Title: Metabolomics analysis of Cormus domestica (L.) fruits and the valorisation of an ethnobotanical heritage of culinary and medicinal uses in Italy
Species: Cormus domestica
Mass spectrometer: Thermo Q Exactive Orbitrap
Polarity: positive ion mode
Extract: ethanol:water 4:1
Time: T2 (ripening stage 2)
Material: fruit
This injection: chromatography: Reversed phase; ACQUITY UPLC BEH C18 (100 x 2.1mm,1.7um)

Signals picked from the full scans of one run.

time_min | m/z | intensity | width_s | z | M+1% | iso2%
0.47 | 133.0605 | 4.0e6 | 2 | - | - | -
0.47 | 277.0315 | 3.8e6 | 1 | - | - | -
0.47 | 203.0315 | 3.5e6 | 2 | - | - | -
0.47 | 235.0208 | 3.4e6 | 1 | - | - | -
0.47 | 86.0598 | 3.2e6 | 2 | - | - | -
0.47 | 256.1021 | 1.3e6 | 1 | - | - | -
0.47 | 189.1343 | 1.1e6 | 1 | - | - | -
0.47 | 166.0530 | 9.6e6 | 2 | - | - | -
0.47 | 270.1179 | 8.6e6 | 2 | - | - | -
0.47 | 252.1073 | 5.3e6 | 2 | - | - | -
0.47 | 687.1735 | 3.6e6 | 1 | - | - | -
0.47 | 132.0652 | 3.0e6 | 4 | - | - | -
0.47 | 285.0135 | 2.4e6 | 2 | - | - | -
0.47 | 353.0838 | 2.2e6 | 2 | - | - | -
0.47 | 216.0627 | 1.4e6 | 3 | - | - | -
0.47 | 100.0755 | 1.3e6 | 3 | - | - | -
0.48 | 293.0629 | 7.2e6 | 1 | - | - | -
0.48 | 291.1065 | 6.0e6 | 5 | 1 | 15 | -
0.48 | 286.0917 | 4.2e6 | 4 | - | - | -
0.48 | 427.1439 | 3.0e6 | 2 | - | - | -
0.48 | 432.1706 | 2.7e6 | 3 | - | - | -
0.48 | 345.0579 | 2.6e6 | 2 | - | - | -
0.48 | 273.0965 | 2.5e6 | 4 | - | - | -
0.48 | 243.1184 | 2.0e6 | 2 | - | - | -
0.48 | 223.0919 | 1.7e6 | 3 | - | - | -
0.48 | 260.0526 | 1.6e6 | 1 | - | - | -
0.48 | 190.0707 | 1.3e6 | 3 | - | - | -
0.48 | 487.1651 | 1.0e7 | 2 | 1 | 20 | -
0.48 | 110.0598 | 9.1e6 | 2 | - | - | -
0.48 | 265.0914 | 5.8e6 | 3 | - | - | -
0.48 | 649.2173 | 5.1e6 | 3 | 1 | 23 | -
0.48 | 451.1439 | 4.1e6 | 2 | - | - | -
0.48 | 129.0654 | 3.8e6 | 2 | - | - | -
0.48 | 469.1547 | 2.8e6 | 2 | - | - | -
0.48 | 282.1180 | 2.7e6 | 2 | - | - | -
0.48 | 255.0972 | 1.9e6 | 2 | - | - | -
0.48 | 157.0605 | 1.8e6 | 1 | - | - | -
0.48 | 321.1170 | 1.6e6 | 5 | - | - | -
0.48 | 315.1281 | 1.4e6 | 2 | - | - | -
0.48 | 505.1754 | 1.3e6 | 3 | - | - | -
0.48 | 385.1447 | 1.1e6 | 2 | - | - | -
0.49 | 296.1336 | 7.6e6 | 2 | - | - | -
0.49 | 211.0596 | 7.2e6 | 4 | 1 | 16 | -
0.49 | 169.0492 | 6.5e6 | 5 | - | - | -
0.49 | 187.0599 | 6.5e6 | 6 | - | - | -
0.49 | 124.0390 | 3.6e6 | 3 | - | - | -
0.49 | 246.0604 | 3.2e6 | 3 | - | - | -
0.49 | 171.0760 | 3.1e6 | 2 | - | - | -
0.49 | 191.1022 | 3.1e6 | 3 | - | - | -
0.49 | 235.0597 | 3.0e6 | 4 | - | - | -
0.49 | 135.0438 | 2.9e6 | 4 | - | - | -
0.49 | 190.1434 | 2.9e6 | 1 | - | - | -
0.49 | 513.1208 | 2.7e6 | 2 | - | - | -
0.49 | 327.1284 | 2.2e6 | 2 | - | - | -
0.49 | 145.0424 | 1.5e6 | 4 | - | - | -
0.49 | 107.0489 | 1.3e6 | 5 | - | - | -
0.49 | 457.1540 | 1.3e6 | 2 | - | - | -
0.49 | 295.1020 | 9.5e6 | 3 | 1 | 9 | -
0.49 | 278.1230 | 6.8e6 | 2 | - | - | -
0.49 | 256.0812 | 5.2e6 | 2 | - | - | -
0.49 | 114.0912 | 4.8e6 | 2 | - | - | -
0.49 | 164.0915 | 4.7e6 | 3 | - | - | -
0.49 | 123.0438 | 4.4e6 | 6 | - | - | -
0.49 | 337.0526 | 4.3e6 | 2 | - | - | -
0.49 | 291.1295 | 3.9e6 | 2 | - | - | -
0.49 | 117.0674 | 3.3e6 | 2 | - | - | -
0.49 | 195.0648 | 2.8e6 | 6 | - | - | -
0.49 | 412.1441 | 2.7e6 | 1 | - | - | -
0.49 | 208.1176 | 2.6e6 | 3 | - | - | -
0.49 | 339.1286 | 2.4e6 | 3 | - | - | -
0.49 | 125.0708 | 2.3e6 | 1 | - | - | -
0.49 | 490.1758 | 2.3e6 | 2 | - | - | -
0.49 | 219.0846 | 2.3e6 | 8 | - | - | -
0.49 | 370.1700 | 2.3e6 | 4 | - | - | -
0.49 | 440.1757 | 2.1e6 | 2 | - | - | -
0.49 | 167.0917 | 1.9e6 | 4 | - | - | -
0.49 | 386.1652 | 1.9e6 | 3 | - | - | -
0.49 | 216.0863 | 1.7e6 | 4 | - | - | -
0.49 | 176.1026 | 1.7e6 | 2 | - | - | -
0.49 | 425.1054 | 1.7e6 | 2 | - | - | -
0.49 | 166.1069 | 1.4e6 | 1 | - | - | -
0.49 | 433.1338 | 1.3e6 | 2 | - | - | -
0.49 | 198.0873 | 1.3e6 | 4 | - | - | -
0.49 | 187.1074 | 1.2e6 | 2 | - | - | -
0.49 | 255.1070 | 1.1e6 | 4 | - | - | -
0.50 | 263.0757 | 7.4e6 | 6 | 1 | 12 | -
0.50 | 144.1016 | 6.8e6 | 2 | - | - | -
0.50 | 189.1230 | 5.8e6 | 2 | - | - | -
0.50 | 202.1070 | 5.3e6 | 2 | - | - | -
0.50 | 217.1292 | 4.8e6 | 2 | - | - | -
0.50 | 136.0615 | 4.8e6 | 2 | - | - | -
0.50 | 158.0809 | 4.7e6 | 3 | - | - | -
0.50 | 188.1277 | 4.5e6 | 2 | - | - | -
0.50 | 172.0964 | 3.9e6 | 6 | - | - | -
0.50 | 351.0682 | 3.6e6 | 2 | - | - | -
0.50 | 205.1179 | 3.4e6 | 2 | - | - | -
0.50 | 194.1171 | 3.2e6 | 2 | - | - | -
0.50 | 225.0752 | 3.0e6 | 4 | - | - | -
0.50 | 236.1124 | 3.0e6 | 3 | - | - | -
0.50 | 162.1122 | 2.9e6 | 2 | - | - | -
0.50 | 414.1597 | 2.7e6 | 3 | - | - | -
0.50 | 310.1127 | 2.6e6 | 3 | - | - | -
0.50 | 210.0793 | 2.6e6 | 3 | - | - | -
0.50 | 102.1276 | 2.5e6 | 2 | - | - | -
0.50 | 259.1284 | 2.4e6 | 2 | - | - | -
0.50 | 178.1069 | 2.2e6 | 3 | - | - | -
0.50 | 322.1492 | 1.9e6 | 2 | - | - | -
0.50 | 243.0495 | 1.7e6 | 7 | - | - | -
0.50 | 231.0261 | 1.6e6 | 4 | - | - | -
0.50 | 126.0546 | 1.6e6 | 7 | - | - | -
0.50 | 260.1129 | 1.5e6 | 2 | - | - | -
0.50 | 219.0971 | 1.4e6 | 3 | - | - | -
0.50 | 143.0812 | 1.4e6 | 2 | - | - | -
0.50 | 441.1233 | 1.3e6 | 4 | - | - | -
0.50 | 251.0757 | 1.3e6 | 5 | - | - | -
0.50 | 149.0805 | 1.2e6 | 4 | - | - | -
0.50 | 384.1495 | 1.1e6 | 3 | - | - | -
0.50 | 218.1019 | 8.6e6 | 3 | - | - | -
0.50 | 181.0491 | 8.2e6 | 5 | - | - | -
0.50 | 139.0499 | 6.8e6 | 3 | - | - | -
0.50 | 348.0699 | 6.8e6 | 2 | - | - | -
0.50 | 186.0758 | 6.5e6 | 4 | - | - | -
0.50 | 261.0600 | 6.0e6 | 6 | - | - | -
0.50 | 305.0860 | 5.6e6 | 8 | - | - | -
0.50 | 193.0492 | 5.5e6 | 4 | - | - | -
0.50 | 167.0368 | 5.5e6 | 2 | - | - | -
0.50 | 144.0652 | 4.1e6 | 5 | - | - | -
0.50 | 243.0859 | 3.8e6 | 4 | - | - | -
0.50 | 280.1023 | 3.4e6 | 2 | - | - | -
0.50 | 250.0917 | 3.3e6 | 4 | - | - | -
0.50 | 388.1807 | 3.2e6 | 6 | - | - | -
0.50 | 227.0580 | 2.9e6 | 3 | - | - | -
0.50 | 190.1070 | 2.9e6 | 5 | - | - | -
0.50 | 332.1333 | 2.9e6 | 2 | - | - | -
0.50 | 225.0153 | 2.8e6 | 4 | - | - | -
0.50 | 178.0706 | 2.7e6 | 3 | - | - | -
0.50 | 220.0811 | 2.6e6 | 4 | - | - | -
0.50 | 142.0860 | 2.6e6 | 4 | - | - | -
0.50 | 232.1175 | 2.5e6 | 3 | - | - | -
0.50 | 201.0754 | 2.4e6 | 6 | - | - | -
0.50 | 213.0753 | 2.2e6 | 5 | - | - | -
0.50 | 350.1438 | 2.1e6 | 2 | - | - | -
0.50 | 207.0649 | 2.0e6 | 4 | - | - | -
0.50 | 248.1125 | 2.0e6 | 2 | - | - | -
0.50 | 102.0547 | 1.9e6 | 4 | - | - | -
0.50 | 262.1281 | 1.9e6 | 3 | - | - | -
0.50 | 323.0970 | 1.8e6 | 7 | - | - | -
0.50 | 238.0375 | 1.8e6 | 2 | - | - | -
0.50 | 276.1438 | 1.8e6 | 3 | - | - | -
0.50 | 263.1234 | 1.5e6 | 2 | - | - | -
0.50 | 244.0926 | 1.5e6 | 2 | - | - | -
0.50 | 337.0755 | 1.4e6 | 8 | - | - | -
0.50 | 173.0919 | 1.3e6 | 2 | - | - | -
0.50 | 192.1228 | 1.2e6 | 5 | - | - | -
0.50 | 204.1227 | 1.2e6 | 1 | - | - | -
0.50 | 303.1072 | 1.2e6 | 4 | - | - | -
0.50 | 333.0577 | 1.2e6 | 3 | - | - | -
0.50 | 263.0523 | 1.2e6 | 4 | - | - | -
0.51 | 151.0386 | 5.6e6 | 5 | - | - | -
0.51 | 192.0862 | 4.9e6 | 5 | - | - | -
0.51 | 223.0807 | 3.9e6 | 6 | - | - | -
0.51 | 281.0628 | 3.4e6 | 4 | - | - | -
0.51 | 178.1224 | 2.7e6 | 2 | - | - | -
0.51 | 335.0731 | 2.6e6 | 3 | - | - | -
0.51 | 82.0649 | 2.5e6 | 3 | - | - | -
0.51 | 88.0391 | 2.5e6 | 3 | - | - | -
0.51 | 84.0805 | 2.4e6 | 3 | - | - | -
0.51 | 224.1123 | 2.2e6 | 3 | - | - | -
0.51 | 194.1019 | 2.1e6 | 4 | - | - | -
0.51 | 291.0471 | 1.6e6 | 3 | - | - | -
0.51 | 192.0500 | 1.5e6 | 7 | - | - | -
0.51 | 321.0580 | 1.4e6 | 1 | - | - | -
0.51 | 177.0542 | 1.4e6 | 5 | - | - | -
0.51 | 368.1548 | 1.2e6 | 2 | - | - | -
0.51 | 310.1492 | 1.2e6 | 3 | - | - | -
0.51 | 337.0888 | 1.2e6 | 2 | - | - | -
0.51 | 211.0267 | 1.2e6 | 2 | - | - | -
0.51 | 396.1427 | 1.1e6 | 2 | - | - | -
0.51 | 71.0490 | 5.1e6 | 9 | - | - | -
0.51 | 235.0808 | 3.5e6 | 6 | - | - | -
0.51 | 197.1015 | 2.4e6 | 7 | - | - | -
0.51 | 123.0649 | 1.8e6 | 6 | - | - | -
0.51 | 243.0260 | 1.8e6 | 4 | - | - | -
0.51 | 252.0532 | 1.3e6 | 1 | - | - | -
0.51 | 168.0877 | 1.3e6 | 2 | - | - | -
0.51 | 215.0911 | 1.1e6 | 9 | - | - | -
0.52 | 509.1469 | 8.8e6 | 2 | 1 | 20 | -
0.52 | 91.0387 | 7.4e6 | 5 | - | - | -
0.52 | 106.0496 | 7.0e6 | 6 | - | - | -
0.52 | 153.0754 | 6.2e6 | 4 | - | - | -
0.52 | 504.1915 | 5.9e6 | 2 | 1 | 19 | -
0.52 | 200.1124 | 5.5e6 | 3 | - | - | -
0.52 | 228.1437 | 5.2e6 | 3 | - | - | -
0.52 | 234.0968 | 4.7e6 | 4 | - | - | -
0.52 | 135.0648 | 4.5e6 | 5 | - | - | -
0.52 | 112.9996 | 3.9e6 | 2 | - | - | -
0.52 | 70.0367 | 2.9e6 | 4 | - | - | -
0.52 | 202.0705 | 2.6e6 | 3 | - | - | -
0.52 | 75.0439 | 2.5e6 | 7 | - | - | -
0.52 | 168.0651 | 2.5e6 | 4 | - | - | -
